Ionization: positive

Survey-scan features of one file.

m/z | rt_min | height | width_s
284.183 | 16.99 | 8.7e1 | 5
360.322 | 17.00 | 2.4e2 | 5
228.195 | 17.00 | 2.2e2 | 5
341.532 | 17.00 | 2.0e2 | 5
649.645 | 17.00 | 1.0e2 | 5
959.562 | 17.01 | 9.0e2 | 7
266.171 | 17.01 | 2.5e2 | 5
954.608 | 17.01 | 1.4e2 | 7
312.323 | 17.01 | 5.4e2 | 4
933.516 | 17.05 | 1.1e2 | 7
610.621 | 17.06 | 8.6e1 | 8
419.313 | 17.08 | 1.8e2 | 15
685.432 | 17.10 | 5.2e2 | 5
764.535 | 17.10 | 3.8e2 | 6
708.509 | 17.10 | 2.7e2 | 6
566.561 | 17.10 | 8.6e1 | 7
750.518 | 17.11 | 7.5e2 | 5
663.454 | 17.11 | 1.9e2 | 5
742.496 | 17.11 | 1.1e2 | 5
694.499 | 17.11 | 1.1e2 | 6
622.624 | 17.11 | 1.1e2 | 7
442.303 | 17.11 | 9.1e1 | 7
763.514 | 17.12 | 2.2e2 | 6
634.622 | 17.12 | 9.5e1 | 8
596.602 | 17.12 | 9.4e1 | 9
582.592 | 17.14 | 9.6e1 | 17
550.532 | 17.14 | 9.1e1 | 6
564.546 | 17.14 | 8.7e1 | 8
441.295 | 17.16 | 3.2e2 | 16
578.558 | 17.17 | 1.0e2 | 27
552.547 | 17.17 | 8.5e1 | 11
606.591 | 17.17 | 1.1e2 | 23
634.617 | 17.18 | 1.2e2 | 18
442.296 | 17.18 | 1.1e2 | 7
664.658 | 17.19 | 8.9e1 | 6
616.570 | 17.19 | 8.7e1 | 32
580.577 | 17.20 | 1.0e2 | 18
646.620 | 17.20 | 9.7e1 | 20
568.575 | 17.20 | 9.5e1 | 44
650.645 | 17.21 | 1.0e2 | 36
421.326 | 17.21 | 1.0e2 | 13
644.595 | 17.22 | 8.6e1 | 7
608.605 | 17.23 | 1.3e2 | 17
594.591 | 17.23 | 1.2e2 | 35
226.952 | 17.23 | 1.1e2 | 16
622.618 | 17.24 | 1.1e2 | 8
610.615 | 17.25 | 9.7e1 | 16
592.576 | 17.27 | 1.1e2 | 26
618.589 | 17.27 | 9.9e1 | 14
604.573 | 17.28 | 9.6e1 | 45
590.559 | 17.28 | 9.0e1 | 48
620.605 | 17.28 | 1.3e2 | 30
580.572 | 17.29 | 1.1e2 | 8
648.632 | 17.30 | 1.1e2 | 9
582.585 | 17.30 | 8.9e1 | 4
621.431 | 17.31 | 4.6e2 | 16
608.604 | 17.35 | 1.2e2 | 16
226.952 | 17.36 | 1.2e2 | 10
552.546 | 17.37 | 8.7e1 | 26
624.630 | 17.38 | 1.0e2 | 12
580.573 | 17.39 | 1.1e2 | 25
632.602 | 17.40 | 1.0e2 | 41
648.638 | 17.40 | 8.9e1 | 4
592.569 | 17.41 | 1.1e2 | 8
618.585 | 17.43 | 9.1e1 | 24
797.514 | 17.44 | 3.0e3 | 3
771.463 | 17.44 | 3.8e2 | 3
821.537 | 17.44 | 3.7e2 | 10
792.560 | 17.44 | 2.9e2 | 3
731.437 | 17.44 | 2.5e2 | 4
865.503 | 17.44 | 2.2e2 | 3
691.401 | 17.44 | 2.2e2 | 3
1021.640 | 17.44 | 1.2e2 | 6
753.404 | 17.44 | 1.1e2 | 4
624.635 | 17.45 | 8.9e1 | 7
564.543 | 17.46 | 8.6e1 | 14
606.586 | 17.47 | 1.1e2 | 12
664.662 | 17.47 | 1.0e2 | 26
618.594 | 17.48 | 8.9e1 | 8
662.659 | 17.49 | 8.7e1 | 7
566.558 | 17.50 | 1.0e2 | 33
636.633 | 17.50 | 1.2e2 | 33
648.631 | 17.50 | 1.0e2 | 10
634.624 | 17.51 | 1.2e2 | 12
622.618 | 17.51 | 1.2e2 | 31
607.594 | 17.51 | 8.9e1 | 6
674.646 | 17.51 | 8.6e1 | 17
610.616 | 17.52 | 1.0e2 | 12
634.616 | 17.54 | 1.1e2 | 11
578.558 | 17.54 | 9.2e1 | 18
620.597 | 17.55 | 1.0e2 | 2
662.647 | 17.56 | 9.1e1 | 8
171.184 | 17.59 | 2.2e2 | 3
620.606 | 17.59 | 9.1e1 | 6
100.111 | 17.60 | 1.2e2 | 4
144.981 | 17.61 | 2.9e2 | 5
146.981 | 17.61 | 1.7e2 | 4
103.957 | 17.61 | 1.0e2 | 7
606.579 | 17.61 | 9.0e1 | 5
158.964 | 17.67 | 1.7e2 | 14
362.925 | 17.67 | 1.7e2 | 12
634.875 | 17.67 | 1.6e2 | 11
566.886 | 17.68 | 1.7e2 | 12
702.858 | 17.68 | 1.6e2 | 11
770.848 | 17.69 | 1.6e2 | 7
226.951 | 17.70 | 3.4e2 | 12
430.910 | 17.70 | 2.8e2 | 12
906.822 | 17.70 | 1.3e2 | 10
974.818 | 17.70 | 9.5e1 | 4
838.833 | 17.71 | 1.3e2 | 11
594.581 | 17.71 | 9.0e1 | 5
592.571 | 17.73 | 1.0e2 | 8
650.646 | 17.73 | 1.0e2 | 7
606.586 | 17.73 | 9.8e1 | 6
620.609 | 17.74 | 9.2e1 | 5
636.636 | 17.75 | 1.1e2 | 7
620.600 | 17.75 | 9.9e1 | 8
648.630 | 17.75 | 8.9e1 | 10
634.622 | 17.77 | 1.0e2 | 6
265.963 | 17.78 | 1.2e2 | 22
610.617 | 17.79 | 9.1e1 | 8
366.371 | 17.80 | 2.3e2 | 3
143.957 | 17.81 | 6.4e2 | 2
490.814 | 17.81 | 3.8e2 | 2
449.788 | 17.81 | 2.8e2 | 2
453.785 | 17.81 | 2.4e2 | 3
142.990 | 17.81 | 2.4e2 | 2
485.263 | 17.81 | 1.7e2 | 3
494.807 | 17.81 | 1.5e2 | 2
112.013 | 17.82 | 5.7e2 | 3
184.984 | 17.82 | 4.0e2 | 3
149.954 | 17.82 | 2.2e2 | 3
151.951 | 17.82 | 1.3e2 | 2
115.966 | 17.82 | 1.2e2 | 2
337.272 | 17.82 | 1.2e2 | 4
102.031 | 17.82 | 1.0e2 | 2
223.988 | 17.83 | 1.3e2 | 4
140.995 | 17.83 | 1.3e2 | 3
243.882 | 17.83 | 2.3e2 | 4
182.968 | 17.84 | 2.0e2 | 4
282.911 | 17.87 | 1.2e2 | 7
242.885 | 17.87 | 1.1e2 | 7
213.888 | 17.87 | 1.1e2 | 6
313.812 | 17.88 | 1.1e2 | 4
254.914 | 17.88 | 8.6e1 | 6
258.886 | 17.88 | 2.0e2 | 6
241.882 | 17.89 | 4.8e2 | 7
158.960 | 17.92 | 4.3e2 | 18
128.952 | 17.92 | 1.7e2 | 19
110.017 | 17.93 | 1.9e2 | 18
111.980 | 17.93 | 1.0e2 | 8
130.966 | 17.97 | 2.6e2 | 20
154.990 | 17.97 | 1.7e2 | 16
234.946 | 17.98 | 1.3e2 | 12
193.921 | 17.99 | 1.2e2 | 18
113.961 | 18.04 | 5.7e2 | 31
141.956 | 18.17 | 5.9e2 | 48
246.863 | 18.22 | 1.2e2 | 17
258.887 | 18.23 | 9.6e1 | 9
